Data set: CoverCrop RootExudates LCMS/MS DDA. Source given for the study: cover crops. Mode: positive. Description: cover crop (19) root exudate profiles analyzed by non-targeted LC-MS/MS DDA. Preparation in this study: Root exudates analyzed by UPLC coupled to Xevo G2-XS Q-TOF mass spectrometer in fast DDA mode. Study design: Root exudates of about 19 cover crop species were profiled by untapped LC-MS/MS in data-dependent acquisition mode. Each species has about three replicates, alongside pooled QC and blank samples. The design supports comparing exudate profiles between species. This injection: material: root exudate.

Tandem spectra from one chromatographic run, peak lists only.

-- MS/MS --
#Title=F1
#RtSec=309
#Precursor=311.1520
│ ProductMz │ Rel. Int. │
│ 130.0489 │ 3122 │
│ 153.0559 │ 1416 │
│ 175.1560 │ 1555 │
│ 186.0910 │ 1787 │
│ 189.0056 │ 10000 │
│ 212.1280 │ 2043 │
│ 229.1020 │ 1624 │
│ 237.1088 │ 2043 │
│ 237.1201 │ 2483 │
│ 275.1721 │ 1972 │

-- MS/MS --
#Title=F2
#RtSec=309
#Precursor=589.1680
│ ProductMz │ Rel. Int. │
│ 264.0998 │ 1702 │
│ 357.0163 │ 8354 │
│ 357.0348 │ 2153 │
│ 375.0450 │ 2551 │
│ 397.0503 │ 1667 │
│ 437.0828 │ 10000 │
│ 438.0903 │ 1814 │
│ 455.0917 │ 7525 │
│ 545.3824 │ 1789 │
│ 581.9220 │ 1716 │

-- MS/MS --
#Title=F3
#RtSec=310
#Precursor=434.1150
│ ProductMz │ Rel. Int. │
│ 149.0182 │ 1638 │
│ 149.0280 │ 3784 │
│ 207.0638 │ 6162 │
│ 207.0737 │ 2664 │
│ 208.0759 │ 946 │
│ 210.0734 │ 2495 │
│ 247.0558 │ 1011 │
│ 252.2014 │ 1163 │
│ 265.1082 │ 10000 │
│ 406.2193 │ 789 │

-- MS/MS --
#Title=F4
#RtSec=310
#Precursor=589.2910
│ ProductMz │ Rel. Int. │
│ 133.0946 │ 7403 │
│ 137.0263 │ 7403 │
│ 307.1482 │ 6621 │
│ 357.0165 │ 6788 │
│ 437.0698 │ 7531 │
│ 437.0978 │ 8701 │
│ 440.2427 │ 5583 │
│ 561.7806 │ 10000 │
│ 572.1722 │ 5971 │
│ 580.9167 │ 5844 │

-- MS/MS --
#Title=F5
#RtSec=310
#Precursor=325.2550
│ ProductMz │ Rel. Int. │
│ 173.1328 │ 269 │
│ 180.1757 │ 290 │
│ 208.1697 │ 10000 │
│ 209.1690 │ 464 │
│ 209.1790 │ 821 │
│ 225.1984 │ 330 │
│ 226.1797 │ 2340 │
│ 227.1806 │ 341 │
│ 227.1911 │ 227 │
│ 243.2093 │ 1071 │

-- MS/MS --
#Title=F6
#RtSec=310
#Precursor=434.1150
│ ProductMz │ Rel. Int. │
│ 114.0867 │ 1386 │
│ 149.0191 │ 3381 │
│ 149.0296 │ 8549 │
│ 170.0414 │ 1446 │
│ 207.0651 │ 10000 │
│ 210.0794 │ 2081 │
│ 228.0851 │ 1539 │
│ 247.0571 │ 1361 │
│ 252.1969 │ 2138 │
│ 265.1121 │ 8979 │

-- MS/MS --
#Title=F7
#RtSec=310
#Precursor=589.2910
│ ProductMz │ Rel. Int. │
│ 133.0854 │ 8152 │
│ 177.1115 │ 4912 │
│ 203.1356 │ 10000 │
│ 285.1491 │ 5092 │
│ 305.1094 │ 4467 │
│ 357.0206 │ 6073 │
│ 397.8171 │ 5092 │
│ 439.8810 │ 4375 │
│ 557.9138 │ 7323 │
│ 572.2318 │ 4732 │

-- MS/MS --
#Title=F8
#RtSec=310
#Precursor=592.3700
│ ProductMz │ Rel. Int. │
│ 89.0571 │ 1484 │
│ 89.0658 │ 2240 │
│ 131.0801 │ 1476 │
│ 133.0866 │ 10000 │
│ 143.1027 │ 1481 │
│ 143.1136 │ 2566 │
│ 177.1131 │ 2380 │
│ 177.1206 │ 1296 │
│ 231.1597 │ 2239 │
│ 575.3542 │ 1678 │

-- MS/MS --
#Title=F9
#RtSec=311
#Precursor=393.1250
│ ProductMz │ Rel. Int. │
│ 113.0602 │ 1437 │
│ 123.0828 │ 1720 │
│ 215.0531 │ 10000 │
│ 219.0997 │ 2060 │
│ 265.1063 │ 1286 │
│ 273.0970 │ 3800 │
│ 289.1041 │ 2266 │
│ 289.1169 │ 2403 │
│ 341.2169 │ 1323 │
│ 347.1887 │ 1419 │

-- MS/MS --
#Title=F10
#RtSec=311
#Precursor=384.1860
│ ProductMz │ Rel. Int. │
│ 100.1151 │ 7614 │
│ 114.0908 │ 10000 │
│ 139.0937 │ 4534 │
│ 182.1567 │ 7209 │
│ 195.1644 │ 3902 │
│ 210.1534 │ 6120 │
│ 228.1645 │ 3970 │
│ 303.1508 │ 3835 │
│ 349.2108 │ 3956 │
│ 366.1854 │ 3720 │

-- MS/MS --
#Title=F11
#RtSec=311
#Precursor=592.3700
│ ProductMz │ Rel. Int. │
│ 89.0616 │ 5205 │
│ 133.0868 │ 10000 │
│ 133.0945 │ 4810 │
│ 134.0965 │ 3062 │
│ 143.1051 │ 3816 │
│ 177.1174 │ 5259 │
│ 187.1317 │ 2041 │
│ 231.1677 │ 2297 │
│ 249.1701 │ 2081 │
│ 592.3715 │ 2864 │

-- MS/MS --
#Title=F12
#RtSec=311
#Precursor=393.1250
│ ProductMz │ Rel. Int. │
│ 169.0439 │ 1082 │
│ 181.0507 │ 1566 │
│ 215.0529 │ 10000 │
│ 273.0941 │ 3241 │
│ 274.1046 │ 1125 │
│ 280.2065 │ 1281 │
│ 289.0975 │ 2292 │
│ 289.1144 │ 1210 │
│ 306.1423 │ 1681 │
│ 375.1307 │ 1154 │

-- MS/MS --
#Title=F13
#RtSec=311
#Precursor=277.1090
│ ProductMz │ Rel. Int. │
│ 84.0496 │ 5585 │
│ 121.0266 │ 4940 │
│ 173.0532 │ 9345 │
│ 177.0862 │ 7086 │
│ 189.1369 │ 7730 │
│ 195.0785 │ 7411 │
│ 201.0387 │ 10000 │
│ 201.0478 │ 6430 │
│ 205.0965 │ 6874 │
│ 260.2022 │ 7086 │

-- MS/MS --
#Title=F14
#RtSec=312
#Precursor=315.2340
│ ProductMz │ Rel. Int. │
│ 106.0703 │ 312 │
│ 109.1081 │ 368 │
│ 114.0910 │ 1321 │
│ 151.1478 │ 479 │
│ 179.1427 │ 586 │
│ 197.1682 │ 228 │
│ 254.2119 │ 10000 │
│ 255.2080 │ 743 │
│ 255.2216 │ 1394 │
│ 275.1308 │ 262 │

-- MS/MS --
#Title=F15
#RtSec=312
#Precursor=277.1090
│ ProductMz │ Rel. Int. │
│ 81.0711 │ 5212 │
│ 105.0318 │ 5687 │
│ 105.0388 │ 9352 │
│ 121.1103 │ 5212 │
│ 132.9829 │ 5104 │
│ 133.1061 │ 5522 │
│ 134.0965 │ 7608 │
│ 151.9303 │ 5000 │
│ 173.1397 │ 6045 │
│ 201.0456 │ 10000 │

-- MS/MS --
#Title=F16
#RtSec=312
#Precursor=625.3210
│ ProductMz │ Rel. Int. │
│ 112.1191 │ 10000 │
│ 149.0283 │ 4831 │
│ 264.0822 │ 6517 │
│ 310.7388 │ 6293 │
│ 340.2210 │ 5508 │
│ 401.1633 │ 5058 │
│ 417.1923 │ 5281 │
│ 481.2530 │ 8876 │
│ 607.3152 │ 8537 │
│ 608.2792 │ 5393 │

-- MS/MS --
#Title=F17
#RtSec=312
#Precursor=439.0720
│ ProductMz │ Rel. Int. │
│ 149.0225 │ 2756 │
│ 157.0515 │ 6045 │
│ 201.1179 │ 1224 │
│ 207.0678 │ 1191 │
│ 238.2190 │ 10000 │
│ 238.2366 │ 1558 │
│ 239.2237 │ 1148 │
│ 256.2260 │ 4990 │
│ 256.2345 │ 2227 │
│ 257.2318 │ 791 │

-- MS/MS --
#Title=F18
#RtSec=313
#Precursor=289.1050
│ ProductMz │ Rel. Int. │
│ 123.1035 │ 3962 │
│ 125.0745 │ 6577 │
│ 162.0781 │ 7671 │
│ 180.1465 │ 4553 │
│ 183.1472 │ 3962 │
│ 202.1679 │ 4131 │
│ 207.1631 │ 6797 │
│ 208.1411 │ 5986 │
│ 271.1686 │ 3879 │
│ 272.2062 │ 10000 │

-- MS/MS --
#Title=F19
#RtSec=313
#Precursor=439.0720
│ ProductMz │ Rel. Int. │
│ 99.0079 │ 4658 │
│ 149.0253 │ 3438 │
│ 157.0508 │ 10000 │
│ 157.0598 │ 3228 │
│ 207.0714 │ 3787 │
│ 238.2093 │ 6680 │
│ 238.2233 │ 5576 │
│ 256.2267 │ 6450 │
│ 256.2390 │ 3684 │
│ 399.1810 │ 3396 │

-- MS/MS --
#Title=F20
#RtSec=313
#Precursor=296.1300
│ ProductMz │ Rel. Int. │
│ 83.0902 │ 743 │
│ 95.0805 │ 743 │
│ 167.0930 │ 836 │
│ 193.0013 │ 913 │
│ 193.0114 │ 789 │
│ 214.0872 │ 10000 │
│ 215.0921 │ 1316 │
│ 227.0640 │ 681 │
│ 234.1852 │ 712 │
│ 236.9989 │ 1053 │

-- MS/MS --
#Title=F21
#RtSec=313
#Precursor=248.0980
│ ProductMz │ Rel. Int. │
│ 83.0872 │ 406 │
│ 121.0293 │ 990 │
│ 130.0291 │ 4109 │
│ 131.0336 │ 287 │
│ 148.0397 │ 3467 │
│ 149.0232 │ 10000 │
│ 150.0270 │ 439 │

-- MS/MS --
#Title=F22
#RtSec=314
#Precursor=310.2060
│ ProductMz │ Rel. Int. │
│ 138.1279 │ 1566 │
│ 171.0043 │ 289 │
│ 179.1091 │ 324 │
│ 264.2041 │ 285 │
│ 264.2328 │ 600 │
│ 274.2154 │ 402 │
│ 282.2464 │ 236 │
│ 292.2273 │ 10000 │
│ 293.2288 │ 1348 │

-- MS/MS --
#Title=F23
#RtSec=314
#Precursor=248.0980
│ ProductMz │ Rel. Int. │
│ 83.0881 │ 213 │
│ 93.0344 │ 284 │
│ 121.0280 │ 884 │
│ 121.0356 │ 274 │
│ 130.0289 │ 4514 │
│ 131.0348 │ 273 │
│ 148.0390 │ 3611 │
│ 149.0235 │ 10000 │
│ 150.0269 │ 439 │

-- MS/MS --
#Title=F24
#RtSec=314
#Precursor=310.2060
│ ProductMz │ Rel. Int. │
│ 68.0514 │ 326 │
│ 126.1263 │ 250 │
│ 138.1279 │ 1738 │
│ 138.1369 │ 367 │
│ 171.0102 │ 265 │
│ 246.2192 │ 259 │
│ 264.2305 │ 409 │
│ 274.2170 │ 267 │
│ 292.2276 │ 10000 │
│ 293.2336 │ 1399 │

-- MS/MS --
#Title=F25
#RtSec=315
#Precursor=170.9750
│ ProductMz │ Rel. Int. │
│ 71.9327 │ 1671 │
│ 72.9364 │ 1216 │
│ 115.0567 │ 1489 │
│ 127.0574 │ 10000 │
│ 128.0642 │ 2067 │
│ 128.0755 │ 1581 │
│ 152.0597 │ 2036 │
│ 154.0755 │ 2310 │
│ 156.0888 │ 1550 │
│ 156.0988 │ 1459 │

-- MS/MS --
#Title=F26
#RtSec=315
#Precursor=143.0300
│ ProductMz │ Rel. Int. │
│ 75.0121 │ 386 │
│ 75.0231 │ 2273 │
│ 102.0340 │ 10000 │
│ 103.0377 │ 816 │
│ 115.0561 │ 591 │
│ 121.0047 │ 306 │
│ 127.0557 │ 420 │
│ 128.0610 │ 342 │
│ 128.0697 │ 884 │
│ 129.0663 │ 342 │

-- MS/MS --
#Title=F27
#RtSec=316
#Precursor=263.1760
│ ProductMz │ Rel. Int. │
│ 99.0557 │ 10000 │
│ 119.0873 │ 310 │
│ 136.1126 │ 553 │
│ 146.1033 │ 412 │
│ 148.1131 │ 584 │
│ 149.0224 │ 446 │
│ 164.1086 │ 2422 │
│ 181.1337 │ 6270 │
│ 181.1451 │ 1420 │
│ 182.1333 │ 477 │

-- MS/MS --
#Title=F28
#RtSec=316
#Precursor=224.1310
│ ProductMz │ Rel. Int. │
│ 72.0802 │ 2374 │
│ 97.9670 │ 2272 │
│ 97.9732 │ 4564 │
│ 114.0932 │ 2967 │
│ 124.8968 │ 1974 │
│ 148.0373 │ 1692 │
│ 208.1117 │ 8205 │
│ 209.1064 │ 1757 │
│ 209.1204 │ 10000 │
│ 210.1313 │ 1934 │

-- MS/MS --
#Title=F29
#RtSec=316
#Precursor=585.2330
│ ProductMz │ Rel. Int. │
│ 292.0983 │ 1013 │
│ 379.1772 │ 429 │
│ 385.2243 │ 482 │
│ 437.2378 │ 10000 │
│ 438.2422 │ 1145 │
│ 446.0064 │ 550 │

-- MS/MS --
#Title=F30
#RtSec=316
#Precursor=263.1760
│ ProductMz │ Rel. Int. │
│ 70.0292 │ 681 │
│ 81.0720 │ 301 │
│ 99.0554 │ 10000 │
│ 119.0854 │ 333 │
│ 153.1447 │ 305 │
│ 164.1057 │ 1150 │
│ 164.1140 │ 405 │
│ 181.1330 │ 9370 │
│ 182.1355 │ 826 │
│ 182.1466 │ 243 │
